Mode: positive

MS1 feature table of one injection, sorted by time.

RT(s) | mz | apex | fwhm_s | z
893 | 620.600 | 3.4e1 | 4 | -
893 | 533.482 | 2.1e1 | 4 | -
893 | 522.499 | 6.0e1 | 3 | -
893 | 576.548 | 4.1e1 | 7 | -
893 | 518.474 | 3.3e1 | 9 | -
893 | 586.536 | 3.2e1 | 6 | -
893 | 549.515 | 2.5e1 | 6 | -
893 | 700.654 | 1.4e1 | 5 | -
893 | 702.690 | 1.4e1 | 5 | -
894 | 592.578 | 4.7e1 | 8 | 1
894 | 101.070 | 4.3e1 | 34 | -
894 | 646.618 | 2.7e1 | 6 | -
894 | 156.991 | 1.3e1 | 8 | -
894 | 564.547 | 5.1e1 | 8 | 1
894 | 546.493 | 4.0e1 | 7 | 1
894 | 563.528 | 2.5e1 | 5 | -
894 | 527.519 | 1.6e1 | 5 | -
894 | 479.441 | 1.4e1 | 5 | -
894 | 399.316 | 1.2e1 | 4 | -
895 | 606.595 | 5.1e1 | 8 | -
895 | 468.446 | 3.5e1 | 10 | -
895 | 595.593 | 2.1e1 | 5 | -
895 | 682.660 | 1.0e1 | 3 | -
896 | 618.597 | 5.1e1 | 10 | -
896 | 538.536 | 4.9e1 | 6 | -
896 | 614.559 | 3.0e1 | 5 | -
896 | 558.500 | 2.8e1 | 5 | -
896 | 619.584 | 2.1e1 | 5 | -
896 | 144.981 | 3.6e1 | 5 | -
896 | 645.615 | 1.6e1 | 3 | -
897 | 552.548 | 5.2e1 | 11 | 1
897 | 652.660 | 2.2e1 | 7 | -
897 | 575.531 | 2.1e1 | 7 | -
897 | 450.401 | 1.2e1 | 6 | -
897 | 650.654 | 3.2e1 | 13 | -
897 | 537.518 | 3.0e1 | 5 | -
897 | 672.631 | 2.1e1 | 3 | -
897 | 637.638 | 1.8e1 | 4 | -
897 | 541.188 | 1.3e1 | 3 | -
897 | 438.411 | 1.1e1 | 4 | -
898 | 508.478 | 6.0e1 | 13 | -
898 | 580.573 | 5.8e1 | 5 | -
898 | 560.508 | 4.5e1 | 6 | -
898 | 635.624 | 2.5e1 | 10 | -
898 | 114.017 | 1.8e1 | 2 | -
898 | 125.970 | 1.7e1 | 5 | -
898 | 223.987 | 6.7e1 | 26 | -
898 | 550.532 | 5.5e1 | 9 | -
898 | 502.448 | 1.8e1 | 8 | -
898 | 469.464 | 1.5e1 | 5 | -
898 | 640.582 | 1.4e1 | 5 | -
899 | 186.979 | 6.1e1 | 12 | -
899 | 115.963 | 4.5e1 | 9 | -
899 | 144.985 | 3.5e1 | 4 | -
899 | 674.654 | 2.4e1 | 6 | -
899 | 244.885 | 1.6e1 | 5 | -
899 | 154.971 | 1.5e1 | 4 | -
899 | 183.964 | 1.5e1 | 6 | -
899 | 422.361 | 1.0e1 | 3 | -
899 | 207.017 | 1.0e1 | 5 | -
899 | 524.516 | 6.6e1 | 10 | -
899 | 608.610 | 4.8e1 | 4 | -
899 | 606.582 | 4.2e1 | 5 | -
899 | 549.517 | 3.5e1 | 8 | -
899 | 527.230 | 1.3e1 | 4 | -
900 | 480.453 | 4.1e1 | 14 | -
900 | 590.554 | 3.9e1 | 4 | -
900 | 156.993 | 1.6e1 | 8 | -
900 | 532.485 | 4.9e1 | 10 | -
900 | 492.454 | 3.9e1 | 14 | -
900 | 447.253 | 3.8e1 | 5 | -
900 | 468.458 | 3.4e1 | 4 | -
900 | 600.551 | 3.2e1 | 4 | -
900 | 146.982 | 2.4e1 | 7 | -
900 | 547.494 | 2.1e1 | 4 | -
900 | 661.644 | 1.9e1 | 7 | -
900 | 639.677 | 1.6e1 | 4 | -
900 | 311.255 | 1.4e1 | 3 | -
900 | 113.961 | 1.4e1 | 2 | -
900 | 270.093 | 1.1e1 | 4 | -
901 | 568.578 | 4.9e1 | 10 | -
901 | 470.464 | 2.8e1 | 5 | -
901 | 456.457 | 2.3e1 | 7 | -
901 | 514.533 | 1.9e1 | 4 | -
901 | 552.543 | 5.3e1 | 4 | -
901 | 576.549 | 4.9e1 | 8 | -
901 | 610.622 | 4.1e1 | 3 | 1
901 | 518.467 | 4.0e1 | 9 | -
901 | 572.519 | 2.6e1 | 3 | -
901 | 507.478 | 2.3e1 | 10 | -
901 | 488.416 | 1.5e1 | 7 | -
902 | 550.526 | 7.0e1 | 4 | -
902 | 144.981 | 5.3e1 | 3 | -
902 | 582.580 | 4.7e1 | 6 | -
902 | 650.646 | 3.9e1 | 5 | 1
902 | 593.592 | 3.2e1 | 7 | -
902 | 535.506 | 2.8e1 | 6 | -
902 | 530.459 | 2.3e1 | 4 | -
902 | 663.647 | 2.2e1 | 5 | -
902 | 617.598 | 1.9e1 | 6 | -
